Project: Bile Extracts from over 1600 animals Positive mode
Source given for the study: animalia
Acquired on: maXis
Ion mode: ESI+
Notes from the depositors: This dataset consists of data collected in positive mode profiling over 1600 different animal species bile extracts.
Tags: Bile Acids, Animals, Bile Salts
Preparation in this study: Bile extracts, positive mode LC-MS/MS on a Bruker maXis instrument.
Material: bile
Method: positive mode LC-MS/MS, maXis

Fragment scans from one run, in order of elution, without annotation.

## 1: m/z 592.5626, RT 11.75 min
#	m/z	Relative
1	109.1036	3
2	135.1189	4
3	184.9864	3
4	219.2003	3
5	262.2291	4
6	268.2943	7
7	324.2885	12
8	325.2925	6
9	326.3007	4
10	531.5276	3
11	546.5247	12
12	547.4977	4
13	590.5616	7
14	592.5636	100

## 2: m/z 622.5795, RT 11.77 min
#	m/z	Relative
1	153.0598	9
2	158.9700	11
3	168.1681	7
4	226.9276	7
5	282.3164	100
6	283.3168	10
7	351.9526	10
8	438.4659	10
9	455.9865	7
10	539.9631	8
11	540.0116	29
12	619.5303	7
13	619.5756	10
14	620.5770	17

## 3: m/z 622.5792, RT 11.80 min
#	m/z	Relative
1	158.9683	10
2	168.1783	24
3	270.3229	8
4	281.0034	12
5	282.2449	9
6	282.3140	100
7	283.3191	20
8	424.4525	10
9	477.9904	15
10	540.0005	16
11	619.4307	8
12	619.5408	16
13	619.5760	19
14	620.5906	11

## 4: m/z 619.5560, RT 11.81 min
#	m/z	Relative
1	226.9535	15
2	282.3130	100
3	283.3236	14
4	413.9779	14
5	455.9937	16
6	475.9781	19
7	477.9780	20
8	539.9304	16
9	539.9716	19
10	540.0048	24
11	558.0313	15
12	616.5862	24
13	617.5359	27
14	619.5630	51

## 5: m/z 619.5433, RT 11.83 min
#	m/z	Relative
1	139.0546	12
2	182.1935	10
3	240.1932	12
4	269.3129	13
5	282.3131	100
6	283.3222	23
7	338.9499	10
8	455.9931	10
9	475.9920	12
10	539.9630	18
11	540.0074	24
12	616.5838	20
13	617.5605	31
14	619.5498	43

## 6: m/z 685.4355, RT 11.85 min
#	m/z	Relative
1	158.9631	15
2	220.1395	4
3	221.1097	5
4	226.9448	17
5	391.3012	6
6	411.3030	4
7	480.9170	5
8	517.4805	5
9	619.5590	11
10	628.5558	4
11	647.1400	4
12	683.5587	6
13	683.6338	11
14	685.4395	100

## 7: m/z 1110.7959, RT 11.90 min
#	m/z	Relative
1	226.9525	93
2	294.9445	15
3	362.9224	36
4	363.9354	11
5	364.9325	10
6	430.9131	100
7	498.9011	31
8	566.8682	27
9	566.8888	28
10	567.8607	8
11	634.8680	24
12	702.8502	13
13	770.8696	10
14	838.8627	9

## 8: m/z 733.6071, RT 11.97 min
#	m/z	Relative
1	158.0215	7
2	158.9659	31
3	200.9454	10
4	209.1165	14
5	223.1336	15
6	226.9526	100
7	237.1217	9
8	253.1071	10
9	430.9126	10
10	631.5381	6
11	730.6398	12
12	731.5654	6
13	731.6216	13
14	733.6131	9

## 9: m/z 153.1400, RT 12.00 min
#	m/z	Relative
1	97.0718	4
2	111.0677	8
3	125.1075	14
4	138.1698	5
5	153.1379	100

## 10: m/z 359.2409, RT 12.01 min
#	m/z	Relative
1	158.9704	17
2	222.9616	4
3	290.1494	4
4	359.2388	100

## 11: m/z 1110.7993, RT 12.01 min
#	m/z	Relative
1	158.9659	8
2	226.9532	82
3	294.9413	29
4	362.9254	58
5	430.8531	12
6	430.9123	100
7	431.9043	9
8	472.8990	9
9	498.8842	23
10	498.9038	31
11	499.8955	11
12	566.8956	36
13	634.8922	16
14	702.8658	24

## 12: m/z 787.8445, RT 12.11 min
#	m/z	Relative
1	135.0002	7
2	158.9621	9
3	184.0718	11
4	200.9526	16
5	225.1012	8
6	226.9504	100
7	243.9435	33
8	294.9348	8
9	362.9223	14
10	404.9081	7
11	430.9094	12
12	447.9026	13
13	472.9012	7
14	785.6558	16

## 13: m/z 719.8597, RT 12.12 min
#	m/z	Relative
1	107.9644	7
2	158.9633	29
3	200.9551	5
4	226.9527	100
5	227.9615	6
6	235.1686	5
7	243.9380	33
8	270.9820	6
9	294.9352	7
10	310.0013	4
11	310.9086	5
12	362.9170	7
13	716.6129	6
14	717.5952	8

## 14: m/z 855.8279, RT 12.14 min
#	m/z	Relative
1	158.9619	14
2	200.9488	11
3	226.9505	100
4	242.9384	9
5	243.9435	25
6	270.9739	8
7	310.9320	12
8	311.9281	12
9	362.9253	28
10	378.9124	13
11	379.9177	11
12	430.8486	8
13	430.9191	14
14	447.9159	9

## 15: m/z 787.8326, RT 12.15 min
#	m/z	Relative
1	107.9728	8
2	158.9693	17
3	174.9561	7
4	184.0721	29
5	200.9568	11
6	226.9030	7
7	226.9508	100
8	243.9418	30
9	294.9391	9
10	310.9291	9
11	311.9274	6
12	362.9302	10
13	378.9183	7
14	379.9080	8

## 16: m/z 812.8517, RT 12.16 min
#	m/z	Relative
1	158.9633	10
2	184.0741	100
3	200.9508	57
4	216.9258	16
5	226.9511	47
6	243.9471	8
7	270.9753	9
8	294.9316	8
9	336.9307	47
10	404.9142	30
11	430.9124	10
12	447.8991	10
13	472.8856	15
14	540.8925	10

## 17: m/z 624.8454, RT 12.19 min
#	m/z	Relative
1	158.9679	13
2	200.9517	26
3	208.9696	5
4	216.9277	30
5	218.9155	7
6	226.9502	28
7	331.9400	6
8	455.9821	7
9	475.9947	6
10	477.9720	9
11	540.0023	22
12	558.0071	10
13	622.0318	100
14	623.0261	30

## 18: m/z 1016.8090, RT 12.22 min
#	m/z	Relative
1	158.9642	36
2	200.9531	22
3	216.9243	15
4	218.9155	8
5	226.9490	100
6	336.9198	42
7	352.9074	9
8	404.9171	23
9	420.8760	11
10	472.8980	26
11	540.8866	25
12	608.8920	10
13	843.7297	8
14	1013.6751	14

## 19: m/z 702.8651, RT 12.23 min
#	m/z	Relative
1	158.9644	22
2	226.9514	100
3	227.9530	4
4	294.9399	3
5	362.9231	10
6	430.9119	3

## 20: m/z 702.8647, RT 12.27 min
#	m/z	Relative
1	158.9660	19
2	226.9525	100
3	227.9560	3
4	294.9364	4
5	362.9253	11
6	430.9125	5

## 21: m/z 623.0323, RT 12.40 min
#	m/z	Relative
1	287.9469	11
2	290.9308	10
3	331.9510	18
4	351.9529	18
5	393.9744	31
6	413.9665	13
7	415.9798	17
8	455.9868	30
9	475.9955	24
10	477.9915	46
11	540.0067	96
12	541.0100	15
13	558.0195	26
14	623.0374	100

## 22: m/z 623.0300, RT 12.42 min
#	m/z	Relative
1	289.9454	9
2	331.9484	8
3	351.9567	8
4	353.9572	11
5	393.9728	23
6	413.9745	11
7	415.9674	12
8	455.9797	13
9	475.9930	16
10	477.9928	37
11	540.0068	100
12	541.0104	12
13	558.0146	33
14	623.0281	84

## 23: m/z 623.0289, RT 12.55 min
#	m/z	Relative
1	291.9418	10
2	331.9560	14
3	351.9597	9
4	393.9718	27
5	413.9804	13
6	415.9716	18
7	455.9882	21
8	457.9825	8
9	475.9934	22
10	477.9923	41
11	540.0060	100
12	541.0046	10
13	558.0129	36
14	623.0331	88

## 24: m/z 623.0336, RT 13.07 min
#	m/z	Relative
1	289.9455	7
2	331.9532	14
3	351.9615	8
4	393.9703	29
5	413.9760	18
6	415.9737	15
7	455.9861	22
8	457.9850	8
9	475.9934	22
10	477.9912	38
11	540.0050	100
12	541.0100	13
13	558.0176	34
14	623.0316	97

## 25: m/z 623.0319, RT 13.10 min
#	m/z	Relative
1	289.9438	9
2	331.9542	14
3	351.9612	10
4	393.9688	24
5	413.9767	19
6	415.9692	19
7	455.9866	25
8	457.9825	10
9	475.9913	23
10	477.9890	40
11	540.0063	100
12	541.0060	10
13	558.0156	34
14	623.0298	82

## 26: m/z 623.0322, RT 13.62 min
#	m/z	Relative
1	289.9453	8
2	331.9537	13
3	351.9607	13
4	393.9680	27
5	413.9795	16
6	415.9705	17
7	455.9884	18
8	457.9858	7
9	475.9930	29
10	477.9893	44
11	540.0057	100
12	541.0104	11
13	558.0167	37
14	623.0320	94

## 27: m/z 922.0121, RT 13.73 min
#	m/z	Relative
1	443.9221	6
2	789.9536	7
3	922.0192	100
